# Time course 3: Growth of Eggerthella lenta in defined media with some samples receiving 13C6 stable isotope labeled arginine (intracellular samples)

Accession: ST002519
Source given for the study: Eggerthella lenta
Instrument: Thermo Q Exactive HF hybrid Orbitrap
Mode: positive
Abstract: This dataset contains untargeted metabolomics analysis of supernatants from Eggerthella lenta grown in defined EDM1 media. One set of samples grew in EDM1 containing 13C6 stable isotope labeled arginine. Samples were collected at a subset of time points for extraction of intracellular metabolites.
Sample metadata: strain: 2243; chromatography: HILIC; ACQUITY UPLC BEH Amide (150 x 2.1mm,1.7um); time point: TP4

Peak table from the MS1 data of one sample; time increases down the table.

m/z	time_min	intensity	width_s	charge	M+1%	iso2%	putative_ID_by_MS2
116.1071	1.04	1.1e7	1	-	-	-
145.1701	1.04	9.4e6	1	1	8	-
113.1075	1.04	7.5e6	1	-	-	-
210.1969	1.04	6.7e6	1	1	12	-
100.1122	1.04	3.1e6	1	-	-	-
74.0944	1.04	2.1e6	2	-	-	-
186.1967	1.04	2.0e6	1	-	-	-
182.1655	1.04	1.5e6	1	-	-	-
159.1495	1.04	1.3e6	1	-	-	-
96.0809	1.04	1.3e6	1	-	-	-
144.1385	1.04	1.3e6	1	-	-	-
103.1312	1.04	7.9e5	3	-	-	-
73.0762	1.04	7.8e5	1	-	-	-
526.4322	1.05	1.1e7	2	1	31	-
105.9539	1.05	5.0e6	4	-	-	-
482.4058	1.05	2.7e6	2	1	23	-
540.4479	1.05	2.6e6	2	1	32	-
140.9619	1.05	2.6e6	4	1	12	102
468.3903	1.05	2.0e6	2	-	-	-
318.7925	1.05	1.8e6	4	-	-	-
123.9645	1.05	1.8e6	3	-	-	-
117.1388	1.05	1.6e6	2	-	-	-
141.9587	1.06	9.8e7	4	1	3	4
144.9823	1.06	6.9e7	4	1	4	46
287.8891	1.06	2.6e7	4	1	7	8
103.9557	1.06	1.1e7	4	-	-	-
159.9693	1.06	1.0e7	11	-	-	-
113.9638	1.06	8.0e6	11	1	2	5
184.9858	1.06	7.7e6	17	1	6	42
139.9635	1.06	6.4e6	4	1	3	10
512.4164	1.06	6.0e6	2	-	-	-
488.3013	1.06	4.1e6	2	1	30	-
121.9663	1.06	3.8e6	4	-	-	-
305.8996	1.06	3.4e6	4	-	-	-
285.8938	1.06	3.3e6	3	-	-	-
584.4739	1.06	3.0e6	2	-	-	-
163.1331	1.06	2.6e6	3	1	8	-
433.8196	1.06	2.1e6	3	1	15	17
150.0915	1.06	1.7e6	3	-	-	-
359.8190	1.06	1.7e6	3	1	12	-
392.7929	1.06	1.5e6	3	1	12	14
145.9546	1.06	1.5e6	3	-	-	-
95.9735	1.06	1.4e6	4	-	-	-
264.8733	1.06	1.4e6	3	-	-	-
286.8919	1.06	1.3e6	4	-	-	-
131.9619	1.06	1.3e6	3	-	-	-
538.7235	1.06	1.2e6	3	-	-	-
364.7979	1.06	1.1e6	3	-	-	-
98.9614	1.06	1.0e6	4	-	-	-
100.9321	1.06	9.8e5	8	-	-	-
291.8847	1.06	7.6e5	3	-	-	-
460.2700	1.07	1.1e8	2	1	30	5	C26H38NO6+
432.2386	1.07	4.0e7	3	1	26	4
97.9689	1.07	2.1e7	3	1	2	1
415.2120	1.07	1.6e7	2	1	26	5
570.4583	1.07	1.2e7	2	1	31	7
328.9157	1.07	7.0e6	4	1	12	14
556.4426	1.07	6.9e6	2	1	32	-
628.5002	1.07	3.3e6	2	1	35	-
119.0857	1.07	2.3e6	2	-	-	-
140.9960	1.07	1.6e6	17	-	-	-
115.0656	1.07	1.2e6	2	-	-	-
326.9203	1.07	1.0e6	3	-	-	-
123.0805	1.07	8.9e5	3	-	-	-
91.0543	1.07	8.7e5	2	-	-	-
115.0682	1.07	8.0e5	2	-	-	-
281.1386	1.07	7.9e5	2	-	-	-
214.0696	1.07	7.4e5	4	-	-	-
279.0936	1.08	1.5e7	2	1	21	-
614.4844	1.08	7.9e6	2	1	37	-
404.2070	1.08	4.4e6	2	1	26	-
308.2069	1.08	4.1e6	2	-	-	-
600.4686	1.08	4.0e6	2	1	28	-
228.1961	1.08	3.7e6	2	1	15	-
336.2382	1.08	3.4e6	2	1	16	-
100.0758	1.08	2.9e6	3	-	-	-
139.9881	1.08	2.6e6	4	-	-	-
387.1804	1.08	2.5e6	2	-	-	-
72.9372	1.08	1.7e6	17	-	-	-
672.5261	1.08	1.6e6	2	1	32	-
273.2538	1.08	1.5e6	3	-	-	-
291.1803	1.08	1.4e6	2	-	-	-
207.1594	1.08	8.1e5	3	-	-	-
199.1333	1.08	7.6e5	3	-	-	-
658.5107	1.09	4.8e6	2	1	40	-
644.4949	1.09	2.4e6	2	1	35	-
716.5523	1.09	9.0e5	2	-	-	-
214.1802	1.09	7.9e5	3	-	-	-
219.1874	1.09	6.9e6	3	1	13	-
702.5370	1.09	1.8e6	3	-	-	-
152.1071	1.10	1.2e6	4	-	-	-
746.5631	1.10	1.2e6	2	1	34	-
688.5211	1.10	1.0e6	2	1	36	-
341.2802	1.11	7.0e6	2	1	20	-	CUDA (internal standard), C19H36N2O3 [M+H]+
251.1856	1.11	5.0e6	2	1	12	-
448.3382	1.11	1.4e6	2	2	56	-
426.3244	1.11	1.1e6	2	-	-	-
441.3303	1.11	1.0e6	2	2	50	-
296.2434	1.11	9.3e5	2	-	-	-
470.3509	1.11	7.4e5	2	-	-	-
419.3168	1.11	7.4e5	2	-	-	-
256.3002	1.12	1.9e7	2	1	17	-
194.1178	1.12	1.8e7	2	1	9	-
98.5121	1.12	7.5e6	2	-	-	-
235.1907	1.12	6.0e6	2	1	13	-
110.0202	1.12	2.9e6	2	-	-	-
244.1911	1.12	2.8e6	2	-	-	-
193.1436	1.12	2.0e6	2	-	-	-
388.3424	1.12	2.0e6	2	-	-	-
226.1805	1.12	1.6e6	2	-	-	-
332.3314	1.12	1.4e6	2	-	-	-
230.2478	1.12	1.2e6	2	-	-	-
102.0914	1.12	1.2e6	2	-	-	-
238.2016	1.12	1.1e6	2	-	-	-
352.2333	1.12	1.1e6	2	-	-	-
284.3316	1.12	1.0e6	2	-	-	-
304.3001	1.12	9.6e5	2	-	-	-
128.1072	1.12	9.0e5	3	-	-	-
372.3475	1.12	8.7e5	2	-	-	-
237.2326	1.12	8.1e5	2	-	-	-
186.1491	1.12	8.0e5	6	-	-	-
386.3268	1.12	7.9e5	2	-	-	-
430.3895	1.12	7.9e5	2	-	-	-
307.2480	1.12	7.7e5	2	-	-	-
330.3005	1.12	7.5e5	2	-	-	-
182.9853	1.13	6.3e7	17	1	4	-
118.0652	1.13	1.1e7	3	1	8	2
138.9955	1.13	6.7e6	7	1	4	-
180.9900	1.13	3.8e6	17	-	-	-
212.0744	1.13	2.1e6	4	1	12	60
302.2692	1.13	1.6e6	2	1	19	-
181.9885	1.13	1.5e6	17	-	-	-
402.3582	1.13	1.0e6	2	-	-	-
355.0413	1.13	8.8e5	9	-	-	-
195.1859	1.13	7.4e5	18	-	-	-
214.0897	1.14	3.3e8	10	1	11	4
231.1164	1.14	2.0e7	10	1	10	4
166.0865	1.14	1.6e6	4	1	7	-	Phenylalanine, C9H11NO2 [M+H]+
196.1699	1.15	3.3e7	348	1	13	1	C12H22NO+
198.1855	1.15	1.4e7	347	-	-	-
132.1021	1.15	3.0e6	11	1	7	-
116.0707	1.15	8.9e5	7	-	-	-
100.0758	1.17	4.1e6	4	1	5	-
396.9032	1.17	7.9e5	5	-	-	-
154.1228	1.18	9.0e5	3	-	-	-
250.9730	1.18	7.8e5	4	-	-	-
199.9755	1.20	1.1e6	8	-	-	-
98.5121	1.21	2.6e6	3	-	-	-
110.0202	1.23	1.9e6	4	-	-	-
273.0325	1.23	1.7e6	2	1	15	-
377.9362	1.23	1.1e6	2	-	-	-
141.9588	1.24	6.1e7	2	-	-	-
98.5122	1.24	4.0e6	2	-	-	-
103.9557	1.24	3.5e6	7	-	-	-
154.1229	1.24	1.6e6	3	1	10	-
255.0430	1.25	2.3e6	3	1	10	6
214.0166	1.25	1.2e6	3	-	-	-
226.0168	1.26	1.7e6	1	-	-	-
259.0168	1.26	1.6e6	2	-	-	-
217.9903	1.26	1.2e6	2	-	-	-
114.0875	1.26	1.1e6	4	-	-	-
215.9780	1.26	8.5e5	2	-	-	-
146.9805	1.27	1.0e7	14	-	-	-
114.0944	1.27	2.6e6	3	1	9	-
312.0434	1.27	1.3e6	2	-	-	-
144.9824	1.28	2.4e7	7	-	-	-
100.0758	1.28	3.2e6	6	-	-	-
167.1545	1.28	2.3e6	49	-	-	-	C10H19N2+
75.0999	1.28	1.6e6	5	-	-	-
244.1911	1.34	2.8e6	2	-	-	-	C13H26NO3+
250.9730	1.34	1.8e6	6	1	6	10
226.1806	1.34	1.5e6	2	1	14	-
396.9033	1.34	9.4e5	6	1	15	12
100.0758	1.35	2.7e6	3	-	-	-
114.0915	1.36	1.9e8	9	1	0	-	C6H12NO+
115.0948	1.36	1.2e7	9	1	3	-
133.0762	1.36	8.2e5	10	1	10	-
227.1757	1.37	3.3e6	3	1	14	-	C12H23N2O2+
182.1179	1.38	9.4e6	5	1	9	-
223.1444	1.38	6.3e6	5	1	13	-
144.9823	1.46	2.1e7	7	-	-	-
199.1887	1.46	1.7e6	346	-	-	-
75.0999	1.46	1.4e6	7	-	-	-
210.1969	1.46	1.2e6	43	-	-	-
214.0803	1.47	1.4e6	5	-	-	-
214.0993	1.54	1.5e6	13	-	-	-
144.9823	1.55	2.0e7	16	-	-	-
97.9689	1.55	1.0e7	7	-	-	-
146.9805	1.55	9.0e6	18	-	-	-
100.0758	1.55	3.0e6	3	-	-	-
223.9886	1.55	1.2e6	78	-	-	-
100.0758	1.59	2.6e6	2	-	-	-
75.0999	1.59	1.3e6	11	-	-	-
114.0915	1.64	2.3e6	11	-	-	-	C6H12NO+
195.1231	1.65	4.8e6	7	1	8	1
97.9689	1.66	9.3e6	2	-	-	-
239.1493	1.71	1.7e6	9	1	11	-
256.1758	1.71	8.3e5	9	1	16	-
141.9588	1.72	3.8e7	2	-	-	-
97.9689	1.72	8.6e6	6	-	-	-
100.0758	1.72	2.6e6	3	-	-	-
87.0918	1.72	9.9e5	26	-	-	-	C4H11N2+
121.0398	1.74	1.8e6	1	-	-	-
139.0504	1.76	1.1e7	2	1	6	-	C6H7N2O2+
141.9587	1.77	3.8e7	9	-	-	-
144.9823	1.77	1.7e7	9	-	-	-
121.0398	1.77	6.5e6	3	1	7	-
100.0758	1.77	2.8e6	10	-	-	-
256.3002	1.77	2.6e6	2	1	18	-
300.2020	1.77	1.3e6	10	1	14	-
103.9557	1.79	1.9e6	18	1	3	-
97.9689	1.79	8.5e6	17	-	-	-
146.9805	1.79	7.3e6	7	-	-	-
113.9638	1.79	3.8e6	13	-	-	-
72.0809	1.79	1.4e6	15	-	-	-
118.0863	1.79	1.4e6	12	1	8	-
344.2282	1.81	8.2e5	11	1	16	-
123.0998	1.87	1.2e6	2	-	-	-
158.0272	1.91	6.6e6	34	-	-	-
114.0915	1.91	1.0e6	29	-	-	-	C6H12NO+
141.9587	1.92	3.6e7	4	-	-	-
144.9823	1.92	1.6e7	10	-	-	-
146.9805	1.92	7.3e6	4	-	-	-
100.0758	1.92	2.7e6	5	-	-	-
72.0809	1.92	1.2e6	10	-	-	-
98.5121	1.92	1.2e6	7	-	-	-
87.0918	1.92	1.1e6	23	-	-	-	C4H11N2+
123.1003	1.94	2.0e6	2	-	-	-
141.9588	1.98	3.3e7	6	-	-	-
146.9805	1.98	6.8e6	6	-	-	-
100.0758	1.99	2.6e6	2	-	-	-
118.0653	2.07	4.3e6	10	1	1	-
158.9490	2.07	1.5e6	7	-	-	-
199.9756	2.08	5.3e6	7	1	4	10
100.0758	2.08	2.6e6	5	-	-	-
103.9557	2.08	1.6e6	10	-	-	-
75.0999	2.08	9.9e5	7	-	-	-
299.9130	2.10	1.1e6	8	-	-	-
304.2850	2.13	2.3e6	17	1	19	-	C17H38NO3+
130.1593	2.13	2.3e6	10	1	8	-
113.9638	2.15	3.3e6	10	-	-	-
72.0809	2.15	1.1e6	54	-	-	-
97.9689	2.16	6.2e6	2	-	-	-
75.0998	2.17	9.4e5	3	-	-	-
118.0653	2.18	4.1e6	3	-	-	-
103.9557	2.18	1.5e6	32	-	-	-
144.9823	2.21	1.4e7	9	-	-	-
146.9805	2.21	6.5e6	11	-	-	-
118.0653	2.21	4.3e6	7	-	-	-
100.0758	2.21	2.8e6	19	-	-	-
88.0758	2.21	8.5e5	39	-	-	-
141.9588	2.22	3.2e7	12	-	-	-
97.9689	2.22	6.8e6	9	-	-	-
113.9638	2.22	3.3e6	15	-	-	-
118.0864	2.22	1.3e6	25	-	-	-
87.0918	2.22	1.1e6	3	-	-	-
72.9372	2.22	7.4e5	22	-	-	-
87.0918	2.29	1.0e6	7	-	-	-
130.1592	2.31	9.9e5	2	-	-	-
141.9588	2.33	3.0e7	4	-	-	-
144.9823	2.33	1.2e7	4	-	-	-
97.9689	2.33	6.5e6	5	-	-	-
146.9805	2.33	5.2e6	4	-	-	-
332.3162	2.33	8.2e5	5	1	21	-
87.0918	2.37	1.1e6	4	-	-	-
141.9588	2.41	2.8e7	5	-	-	-
146.9805	2.41	5.4e6	15	-	-	-
98.5121	2.41	1.0e6	17	-	-	-
144.9823	2.44	1.2e7	15	-	-	-
100.0758	2.44	2.7e6	22	-	-	-
87.0918	2.44	1.1e6	3	-	-	-
304.2849	2.47	3.0e6	7	1	19	2	C17H38NO3+
130.1592	2.48	9.0e6	6	1	8	-
113.9638	2.48	2.9e6	7	-	-	-
141.9587	2.49	2.7e7	4	-	-	-
97.9689	2.49	5.7e6	63	-	-	-
132.1021	2.49	2.8e6	107	-	-	-	C6H14NO2+
118.0863	2.49	1.3e6	33	-	-	-
113.9638	2.54	3.0e6	3	-	-	-
141.9587	2.61	2.6e7	6	-	-	-
158.0272	2.61	5.7e6	14	-	-	-
113.9638	2.61	2.9e6	5	-	-	-
244.2637	2.61	1.8e6	5	1	18	-	C15H34NO+
98.5121	2.61	9.5e5	28	-	-	-
118.0652	2.65	4.0e6	22	-	-	-
288.2900	2.65	9.2e5	4	1	19	-
61.0399	2.67	9.6e5	4	-	-	-
61.0399	2.70	1.0e6	4	1	4	-
244.2638	2.75	1.8e6	5	1	17	-
141.9587	2.76	2.5e7	8	-	-	-
141.9588	2.82	2.4e7	4	-	-	-
158.0272	2.82	5.5e6	4	-	-	-
100.0758	2.82	2.8e6	16	-	-	-
113.9638	2.83	2.7e6	15	-	-	-
88.0758	2.84	8.5e5	126	-	-	-	C4H10NO+
144.9823	2.85	9.9e6	16	-	-	-
146.9805	2.85	4.3e6	16	-	-	-
118.0652	2.85	4.1e6	17	-	-	-
158.0272	2.88	5.9e6	33	-	-	-
329.3166	2.92	1.1e6	5	1	21	-
141.9587	2.96	2.3e7	5	-	-	-
113.9638	2.96	2.3e6	4	-	-	-
98.5123	2.98	8.1e5	5	-	-	-
271.2746	3.02	8.0e5	6	1	16	-
141.9588	3.03	2.3e7	6	-	-	-
144.9823	3.03	9.0e6	21	-	-	-
146.9805	3.03	4.1e6	21	-	-	-
118.0864	3.03	1.2e6	18	-	-	-
113.9638	3.11	2.7e6	10	-	-	-
87.0918	3.11	1.3e6	46	-	-	-	C4H11N2+
301.2853	3.16	3.3e6	6	1	19	2
141.9588	3.20	2.2e7	9	-	-	-
138.0915	3.20	1.9e7	14	1	8	-	C8H12NO+
118.0863	3.27	1.1e6	6	-	-	-
141.9587	3.32	2.1e7	4	-	-	-
146.9805	3.32	3.5e6	11	-	-	-
144.9823	3.33	8.1e6	9	-	-	-
113.9638	3.34	2.6e6	14	-	-	-
87.0918	3.34	1.3e6	11	-	-	-
102.1281	3.36	1.1e6	4	-	-	-	C6H16N+
102.1279	3.40	1.6e6	8	1	7	-	C6H16N+
118.0864	3.42	1.2e6	30	-	-	-
144.9823	3.44	7.7e6	2	-	-	-
139.0504	3.44	1.0e6	5	1	6	-
87.0918	3.45	1.2e6	5	-	-	-
144.9823	3.50	7.6e6	8	-	-	-
141.9587	3.51	2.2e7	7	-	-	-
146.9805	3.51	3.5e6	26	-	-	-
87.0918	3.51	1.3e6	5	-	-	-
158.0272	3.52	5.6e6	11	-	-	-
141.9587	3.64	2.1e7	16	-	-	-
158.0272	3.64	5.7e6	5	-	-	-
97.9689	3.64	4.6e6	37	-	-	-
118.0652	3.64	3.9e6	51	1	1	-
113.9638	3.64	2.5e6	13	-	-	-
144.9823	3.66	7.3e6	14	-	-	-
87.0918	3.66	1.4e6	11	-	-	-	C4H11N2+
158.0272	3.69	5.1e6	4	-	-	-
113.9638	3.74	2.3e6	6	-	-	-
72.0809	3.74	8.8e5	11	-	-	-
158.0272	3.77	5.6e6	4	-	-	-
87.0918	3.80	1.3e6	3	-	-	-
118.1227	3.81	7.3e6	8	1	7	-	C6H16NO+
141.9588	3.84	1.9e7	3	-	-	-
87.0918	3.90	1.3e6	6	-	-	-
141.9588	3.90	2.0e7	5	-	-	-
144.9823	3.90	6.6e6	8	-	-	-
118.1227	3.90	2.8e6	5	-	-	-	C6H16NO+
113.9638	3.94	2.2e6	5	-	-	-
158.0272	3.96	5.9e6	25	-	-	-
141.9588	3.98	2.0e7	6	-	-	-
144.9823	3.98	6.7e6	6	-	-	-
146.9805	3.98	2.9e6	75	-	-	-
100.0758	3.98	2.7e6	40	-	-	-
87.0918	3.98	1.5e6	15	-	-	-
144.9824	4.07	5.7e6	23	-	-	-
100.0758	4.07	2.7e6	5	-	-	-
72.0809	4.07	8.1e5	18	-	-	-
75.0999	4.11	8.9e5	2	-	-	-
75.0999	4.14	1.1e6	5	-	-	-
141.9588	4.18	2.4e7	11	-	-	-
100.0758	4.18	2.7e6	16	-	-	-
158.1178	4.18	2.0e6	251	1	9	-	C8H16NO2+
141.9588	4.26	2.5e7	5	-	-	-
113.9639	4.26	2.7e6	23	-	-	-
135.1033	4.30	8.5e5	7	-	-	-
97.9689	4.35	6.2e6	17	-	-	-
100.0758	4.40	2.6e6	3	-	-	-
87.0919	4.40	1.4e6	3	-	-	-
158.0272	4.42	6.0e6	24	-	-	-
100.0758	4.42	2.6e6	2	-	-	-
87.0918	4.42	1.7e6	7	-	-	-
141.9588	4.43	3.0e7	7	-	-	-
97.9689	4.43	6.6e6	7	1	3	1
72.9373	4.43	7.7e5	8	-	-	-
72.0809	4.43	7.6e5	5	-	-	-
75.0999	4.52	1.1e6	12	-	-	-
141.9588	4.55	3.2e7	7	-	-	-
113.9639	4.55	3.7e6	14	1	3	-
100.0758	4.55	2.7e6	12	-	-	-
97.9689	4.65	7.1e6	16	1	2	1
158.0272	4.65	6.3e6	6	-	-	-
72.9373	4.65	8.4e5	8	-	-	-
141.9588	4.66	3.4e7	9	-	-	-
118.0864	4.66	1.2e6	5	-	-	-
287.8892	4.67	4.3e6	50	1	8	10
138.9956	4.67	2.9e6	65	-	-	-
100.0758	4.67	2.6e6	10	-	-	-
113.9639	4.69	3.8e6	21	-	-	-
118.1228	4.73	2.0e6	6	1	6	-
98.5122	4.75	1.2e6	23	-	-	-
141.9588	4.82	3.3e7	3	-	-	-
97.9689	4.82	7.1e6	7	-	-	-
328.9158	4.82	2.0e6	56	-	-	-
100.0758	4.85	2.8e6	4	-	-	-
98.5122	4.86	1.6e6	4	-	-	-
100.0758	4.89	2.6e6	3	-	-	-
72.0809	4.89	8.4e5	38	-	-	-
87.0919	4.89	1.8e6	3	-	-	-	C4H11N2+
118.0864	4.89	1.3e6	23	-	-	-
